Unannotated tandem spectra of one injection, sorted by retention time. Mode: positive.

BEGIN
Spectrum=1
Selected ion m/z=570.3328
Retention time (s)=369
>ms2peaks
133.084:100; 271.139:100; 540.190:100; 553.270:100; 553.297:100
END

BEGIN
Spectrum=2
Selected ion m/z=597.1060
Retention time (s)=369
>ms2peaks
164.023:18; 253.120:36; 400.112:18; 438.064:18; 438.090:36; 438.108:18; 519.121:36; 553.115:36;
597.108:100
END

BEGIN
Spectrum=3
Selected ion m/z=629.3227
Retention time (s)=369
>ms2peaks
472.078:100; 486.104:100; 502.023:100
END

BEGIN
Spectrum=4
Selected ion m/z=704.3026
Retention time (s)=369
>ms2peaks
405.239:12; 599.266:12; 704.295:100
END

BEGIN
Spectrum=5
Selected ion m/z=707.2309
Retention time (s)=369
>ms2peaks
706.800:14; 706.815:28; 706.863:14; 706.875:14; 707.065:14; 707.215:69; 707.226:55; 707.274:69;
707.315:69; 707.364:100; 707.420:80; 707.495:14
END

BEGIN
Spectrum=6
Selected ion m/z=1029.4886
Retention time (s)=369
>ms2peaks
1029.053:4; 1029.211:8; 1029.310:4; 1029.346:4; 1029.463:100; 1029.504:99; 1029.630:4; 1029.720:4;
1029.738:4; 1029.761:8; 1029.833:4; 1029.878:4; 1029.950:8; 1029.973:8
END

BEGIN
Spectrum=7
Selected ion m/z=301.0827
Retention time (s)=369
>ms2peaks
84.057:33; 132.073:33; 152.033:100; 169.107:33; 170.035:67; 172.038:67; 256.060:67
END

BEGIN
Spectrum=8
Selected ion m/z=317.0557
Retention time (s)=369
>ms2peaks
84.079:100
END

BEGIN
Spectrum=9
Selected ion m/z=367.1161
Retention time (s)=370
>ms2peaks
164.034:100; 167.998:50; 205.071:50; 296.114:50; 306.096:50; 323.126:50
END

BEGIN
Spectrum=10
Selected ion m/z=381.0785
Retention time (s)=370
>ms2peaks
182.017:100; 182.032:50; 282.106:50
END

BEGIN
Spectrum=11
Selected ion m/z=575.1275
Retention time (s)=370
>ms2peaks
122.028:10; 150.024:10; 151.984:31; 160.038:41; 176.055:10; 176.068:20; 177.994:10; 195.013:10;
217.056:10; 217.072:10; 223.013:10; 241.028:100; 295.073:20; 297.087:20; 297.104:10; 335.107:31;
370.080:10; 407.213:10; 416.094:60; 426.077:10
END

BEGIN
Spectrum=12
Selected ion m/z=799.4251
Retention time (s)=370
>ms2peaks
354.165:1; 453.210:1; 453.234:1; 453.252:3; 453.264:1; 496.275:1; 524.273:5; 595.334:1;
595.368:1; 623.332:8; 623.370:7; 631.346:1; 710.376:3; 710.398:3; 781.409:1; 781.428:1;
781.456:1; 796.934:3; 799.435:100
END

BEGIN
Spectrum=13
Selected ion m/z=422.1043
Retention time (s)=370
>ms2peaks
198.982:33; 221.017:67; 222.023:33; 280.094:33; 281.097:67; 281.114:67; 351.140:33; 406.125:100;
406.136:33
END

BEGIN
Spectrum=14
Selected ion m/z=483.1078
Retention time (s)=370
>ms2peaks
104.109:13; 236.972:7; 236.996:13; 280.092:27; 296.063:20; 467.112:7; 483.109:100
END

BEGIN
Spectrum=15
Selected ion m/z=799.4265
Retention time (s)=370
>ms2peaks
242.148:1; 326.185:1; 354.165:3; 354.178:2; 354.194:1; 356.180:1; 446.266:2; 453.228:2;
453.240:5; 496.275:1; 524.247:2; 524.276:3; 524.324:1; 595.351:1; 623.349:13; 623.377:7;
710.357:3; 710.387:4; 781.389:2; 796.891:2; 796.942:2; 799.427:100
END

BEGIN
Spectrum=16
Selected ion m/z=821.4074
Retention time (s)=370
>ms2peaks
297.070:1; 564.275:1; 799.376:1; 799.427:4; 799.447:1; 799.471:1; 803.418:1; 818.817:1;
821.405:100
END

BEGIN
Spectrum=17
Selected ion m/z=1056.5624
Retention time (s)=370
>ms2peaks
104.104:1; 258.105:2; 258.124:1; 611.328:1; 710.376:2; 781.385:1; 781.440:1; 799.392:1;
821.377:1; 821.413:3; 821.429:1; 862.478:2; 880.456:3; 880.502:1; 880.527:1; 967.466:1;
967.493:1; 967.536:2; 1053.229:1; 1053.288:1; 1054.497:1; 1056.574:100
END

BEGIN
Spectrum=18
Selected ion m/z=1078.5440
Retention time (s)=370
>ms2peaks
821.397:1; 1056.506:1; 1056.538:1; 1056.570:1; 1056.625:1; 1075.187:1; 1078.544:100
END

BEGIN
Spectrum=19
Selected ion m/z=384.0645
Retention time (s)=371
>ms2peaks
86.091:7; 86.101:7; 126.052:7; 138.051:20; 144.059:7; 185.006:7; 186.078:7; 265.106:7;
324.950:7; 324.980:76; 324.998:100
END

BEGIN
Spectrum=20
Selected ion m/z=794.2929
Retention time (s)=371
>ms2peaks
104.106:7; 280.092:15; 361.205:4; 537.196:74; 794.295:100
END

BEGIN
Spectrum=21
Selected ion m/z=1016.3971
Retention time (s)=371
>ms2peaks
104.104:20; 280.088:40; 280.109:20; 296.092:20; 451.208:20; 537.180:80; 537.206:60; 566.173:20;
598.256:20; 598.280:20; 623.199:20; 623.223:20; 718.286:40; 736.271:40; 736.298:80; 736.324:40;
794.255:40; 794.283:100; 794.335:60; 883.324:60; 883.370:60; 883.386:80
END

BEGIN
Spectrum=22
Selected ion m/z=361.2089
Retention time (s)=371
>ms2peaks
60.080:4; 104.107:100
END

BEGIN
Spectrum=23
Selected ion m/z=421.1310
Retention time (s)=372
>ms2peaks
86.092:16; 104.107:47; 198.966:10; 221.018:78; 280.099:100
END

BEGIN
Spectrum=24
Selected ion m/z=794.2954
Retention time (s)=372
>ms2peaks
104.106:5; 280.095:11; 537.193:96; 794.299:100
END

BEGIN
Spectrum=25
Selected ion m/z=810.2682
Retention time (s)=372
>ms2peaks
104.112:4; 296.068:46; 537.190:9; 553.161:100; 794.252:4; 794.299:15; 810.268:43
END

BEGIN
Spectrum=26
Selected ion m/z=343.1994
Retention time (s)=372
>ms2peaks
71.076:14; 86.099:100
END

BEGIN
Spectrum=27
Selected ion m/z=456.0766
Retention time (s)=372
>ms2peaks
86.093:7; 104.109:34; 183.158:7; 221.013:42; 280.090:100; 325.994:7
END

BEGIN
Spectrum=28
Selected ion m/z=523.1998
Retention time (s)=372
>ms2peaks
86.099:12; 104.101:29; 104.114:23; 221.020:12; 240.088:12; 240.102:18; 258.112:100; 266.070:6;
266.113:18; 280.078:18; 310.127:29; 369.172:6; 369.204:18; 464.119:23; 464.152:12; 515.191:6;
515.222:6; 523.192:29
END

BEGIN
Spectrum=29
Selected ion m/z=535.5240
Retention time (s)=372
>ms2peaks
104.101:100; 310.127:100; 406.632:100
END

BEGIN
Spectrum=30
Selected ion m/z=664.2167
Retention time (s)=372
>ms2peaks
104.103:14; 104.117:7; 198.979:14; 258.110:7; 280.085:100; 281.081:7; 361.199:7; 361.213:7;
407.116:94; 456.080:22; 456.107:14; 456.134:7; 535.513:7; 535.685:14; 537.212:63; 537.238:14;
545.165:7
END

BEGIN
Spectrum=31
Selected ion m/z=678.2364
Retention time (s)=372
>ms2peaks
104.104:19; 280.094:81; 361.213:19; 361.229:10; 421.114:38; 421.134:53; 456.074:19; 537.176:38;
537.202:100; 537.215:56; 545.142:10; 545.169:29; 562.177:10; 664.222:10; 678.235:39
END

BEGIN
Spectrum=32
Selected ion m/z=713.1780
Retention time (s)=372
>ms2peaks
104.104:23; 280.087:58; 296.063:12; 361.186:12; 361.229:12; 456.071:100; 456.104:47; 537.183:35;
537.218:12; 537.238:12
END

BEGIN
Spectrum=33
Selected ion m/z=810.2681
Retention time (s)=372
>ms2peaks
104.107:5; 296.066:41; 553.164:100; 810.267:45
END

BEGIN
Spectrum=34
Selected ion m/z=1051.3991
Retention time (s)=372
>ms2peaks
537.189:2; 794.294:43; 1051.405:100
END

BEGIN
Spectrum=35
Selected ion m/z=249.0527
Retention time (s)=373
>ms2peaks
42.034:3; 56.049:4; 58.997:15; 73.012:3; 76.043:5; 85.006:3; 86.992:11; 88.022:8;
88.037:9; 100.023:100; 116.017:63; 128.020:8; 144.009:19; 146.027:26; 157.041:8; 162.026:22;
203.046:38
END

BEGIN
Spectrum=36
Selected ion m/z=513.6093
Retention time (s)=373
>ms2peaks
86.093:100; 86.099:100; 256.089:50; 258.103:100; 280.085:100
END

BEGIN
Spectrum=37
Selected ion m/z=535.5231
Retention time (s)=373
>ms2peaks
104.107:100; 278.073:33; 280.092:67
END

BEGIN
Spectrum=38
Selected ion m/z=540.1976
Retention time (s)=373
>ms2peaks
89.056:20; 104.104:60; 105.115:40; 133.078:20; 221.011:40; 221.020:40; 222.023:40; 223.011:20;
223.023:60; 258.117:40; 280.080:80; 280.097:80; 281.097:100; 282.076:40; 282.097:100; 283.084:40;
283.099:100; 309.120:20; 463.133:20; 522.212:40; 540.193:20
END

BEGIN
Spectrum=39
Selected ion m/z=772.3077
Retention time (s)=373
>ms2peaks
258.105:20; 515.206:100
END

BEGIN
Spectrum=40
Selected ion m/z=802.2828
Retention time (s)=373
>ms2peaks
280.073:9; 296.054:26; 296.070:26; 361.234:9; 486.103:9; 515.197:17; 515.216:35; 537.173:17;
537.189:17; 537.225:17; 545.133:17; 545.156:43; 545.175:43; 545.224:17; 553.144:35; 553.171:44;
794.271:35; 794.318:35; 794.346:17; 802.287:100
END

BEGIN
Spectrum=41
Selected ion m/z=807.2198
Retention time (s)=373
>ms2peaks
104.103:6; 258.101:6; 280.090:26; 280.108:13; 361.188:6; 361.223:13; 377.103:13; 506.115:19;
506.144:6; 515.187:6; 515.206:6; 515.226:13; 537.170:13; 537.189:19; 537.218:19; 537.245:13;
545.142:13; 550.098:26; 550.124:36; 763.250:26; 763.292:13; 807.230:100
END

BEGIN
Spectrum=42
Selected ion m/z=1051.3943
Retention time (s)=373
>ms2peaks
537.212:2; 794.306:47; 1051.410:100
END

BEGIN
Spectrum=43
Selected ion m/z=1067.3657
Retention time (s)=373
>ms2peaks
296.063:3; 537.163:3; 553.171:10; 553.197:7; 794.215:3; 794.259:7; 794.290:14; 794.334:7;
794.354:3; 810.259:71; 810.283:79; 1051.309:3; 1051.401:18; 1051.451:3; 1051.469:7; 1051.483:7;
1067.372:100
END

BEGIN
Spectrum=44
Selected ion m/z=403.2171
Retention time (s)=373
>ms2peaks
60.080:5; 87.039:5; 87.048:9; 146.116:100; 156.081:5; 168.009:9; 168.016:5; 258.117:9
END

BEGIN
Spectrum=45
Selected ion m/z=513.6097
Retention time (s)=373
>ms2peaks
104.104:67; 160.122:33; 256.098:33; 258.104:100
END

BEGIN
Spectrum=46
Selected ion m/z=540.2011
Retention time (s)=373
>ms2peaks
86.096:12; 104.103:48; 105.106:24; 221.009:24; 222.015:12; 223.028:24; 280.090:48; 281.076:36;
281.100:60; 282.081:36; 282.090:100; 283.087:60; 283.106:36; 309.128:24; 327.206:12; 368.228:12;
522.216:24
END

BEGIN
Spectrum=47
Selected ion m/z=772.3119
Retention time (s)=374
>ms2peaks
258.110:20; 515.207:100
END

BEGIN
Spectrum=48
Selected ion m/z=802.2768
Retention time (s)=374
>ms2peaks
104.104:17; 258.095:9; 280.083:17; 296.071:26; 361.200:9; 369.183:9; 427.012:9; 486.086:9;
515.195:17; 515.220:26; 515.249:9; 537.200:35; 537.229:9; 544.182:9; 545.140:9; 545.179:46;
553.155:26; 553.175:9; 553.188:26; 559.196:9; 794.299:43; 802.288:100
END

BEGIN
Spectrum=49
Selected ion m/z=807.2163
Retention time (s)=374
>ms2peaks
104.107:12; 280.090:23; 280.109:6; 506.097:6; 506.119:12; 506.148:12; 515.185:6; 515.220:6;
537.174:17; 545.143:12; 545.183:12; 550.076:6; 550.109:29; 550.138:23; 550.161:6; 634.199:6;
653.205:12; 763.193:17; 763.216:12; 763.239:12; 794.276:6; 807.207:100
END

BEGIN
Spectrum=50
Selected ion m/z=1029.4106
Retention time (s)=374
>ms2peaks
258.101:12; 515.201:94; 772.296:100; 772.393:9
END

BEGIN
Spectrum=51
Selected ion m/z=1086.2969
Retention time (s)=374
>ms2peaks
515.204:4; 515.223:9; 537.174:4; 772.304:4; 772.319:4; 795.270:4; 802.244:4; 829.149:9;
829.185:18; 829.266:13; 1029.383:9; 1029.438:4; 1086.298:100
END

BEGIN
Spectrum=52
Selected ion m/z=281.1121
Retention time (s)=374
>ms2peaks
60.079:6; 71.070:6; 72.079:4; 86.095:25; 87.098:26; 98.979:4; 104.104:60; 105.110:100;
124.997:8; 167.061:4; 176.998:4; 185.073:6; 221.020:40; 222.028:59
END

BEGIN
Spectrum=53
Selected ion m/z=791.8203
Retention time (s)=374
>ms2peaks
104.106:50; 258.099:25; 280.085:25; 515.198:25; 534.152:25; 534.178:50; 534.194:25; 534.688:50;
535.173:50; 662.724:75; 662.768:25; 663.234:100; 663.267:75; 663.292:75; 663.720:25; 664.777:25;
791.814:25
END

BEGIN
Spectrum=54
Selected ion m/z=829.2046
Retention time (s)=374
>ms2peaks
104.099:4; 104.107:13; 221.005:4; 280.076:4; 280.099:22; 537.190:28; 537.206:9; 564.119:4;
572.070:9; 572.103:18; 829.213:100
END

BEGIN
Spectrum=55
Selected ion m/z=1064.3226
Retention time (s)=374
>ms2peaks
280.095:2; 506.119:2; 515.230:2; 537.170:2; 537.190:2; 537.213:2; 763.227:2; 772.292:3;
772.339:2; 794.248:5; 794.292:3; 794.343:3; 807.171:9; 807.187:10; 807.235:17; 807.287:3;
910.302:2; 1020.296:3; 1020.314:2; 1020.359:3; 1061.043:3; 1064.318:100
END

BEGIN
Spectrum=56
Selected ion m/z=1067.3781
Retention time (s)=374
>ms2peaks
296.064:8; 553.152:8; 553.188:10; 807.782:4; 810.260:95; 1067.387:100
END

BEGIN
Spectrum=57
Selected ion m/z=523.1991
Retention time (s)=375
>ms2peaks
71.070:6; 84.042:6; 86.097:18; 104.110:18; 122.068:6; 184.063:6; 221.001:6; 225.036:6;
240.082:12; 240.104:45; 248.066:18; 258.110:6; 265.090:6; 265.282:6; 266.104:34; 280.085:18;
310.112:100; 355.175:18; 369.191:18; 464.137:47; 464.155:12; 523.195:55
END

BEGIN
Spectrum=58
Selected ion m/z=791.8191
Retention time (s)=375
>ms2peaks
104.103:18; 280.092:36; 280.099:18; 534.151:18; 534.177:72; 534.197:72; 534.652:18; 534.678:72;
534.697:18; 534.713:36; 535.149:18; 535.185:36; 535.198:18; 537.160:18; 537.189:18; 553.167:18;
660.692:18; 662.705:18; 662.741:100; 663.201:36; 663.234:90; 663.263:72
END

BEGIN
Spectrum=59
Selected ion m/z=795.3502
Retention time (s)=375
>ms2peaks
104.107:7; 280.090:19; 281.092:6; 361.202:3; 537.196:47; 538.196:100
END

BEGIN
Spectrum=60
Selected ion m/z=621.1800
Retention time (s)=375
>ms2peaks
104.103:75; 221.007:25; 258.108:25; 280.087:100; 280.108:50; 282.102:25; 296.041:25; 296.063:75;
296.083:75; 298.066:25; 364.073:25; 456.083:100; 525.193:25; 537.202:100; 577.206:25
END

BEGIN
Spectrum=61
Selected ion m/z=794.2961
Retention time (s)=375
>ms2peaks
104.107:3; 280.092:9; 537.192:92; 794.302:100
END

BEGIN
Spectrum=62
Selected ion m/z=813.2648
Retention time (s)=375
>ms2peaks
104.103:6; 258.105:3; 280.097:19; 296.066:3; 297.082:6; 298.064:16; 298.081:6; 299.052:3;
299.076:6; 361.202:6; 535.555:3; 537.192:100; 553.161:3; 554.156:3; 555.162:13; 556.149:18;
556.212:6; 794.231:3; 794.294:86; 795.289:3; 813.254:13
END

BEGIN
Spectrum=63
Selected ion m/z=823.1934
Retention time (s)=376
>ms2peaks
104.111:100; 280.083:75; 280.106:25; 296.037:25; 296.066:75; 296.078:50; 515.219:25; 537.166:50;
537.183:100; 537.225:50; 553.171:50; 561.111:25; 566.085:50; 566.112:50; 566.155:50; 566.186:25;
595.128:25; 779.203:25; 794.275:25; 794.310:25
END

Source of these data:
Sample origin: Homo sapiens
Acquired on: ABI Sciex 6600 TripleTOF
Genotype: wild type
Material: Cultured cells
Strain: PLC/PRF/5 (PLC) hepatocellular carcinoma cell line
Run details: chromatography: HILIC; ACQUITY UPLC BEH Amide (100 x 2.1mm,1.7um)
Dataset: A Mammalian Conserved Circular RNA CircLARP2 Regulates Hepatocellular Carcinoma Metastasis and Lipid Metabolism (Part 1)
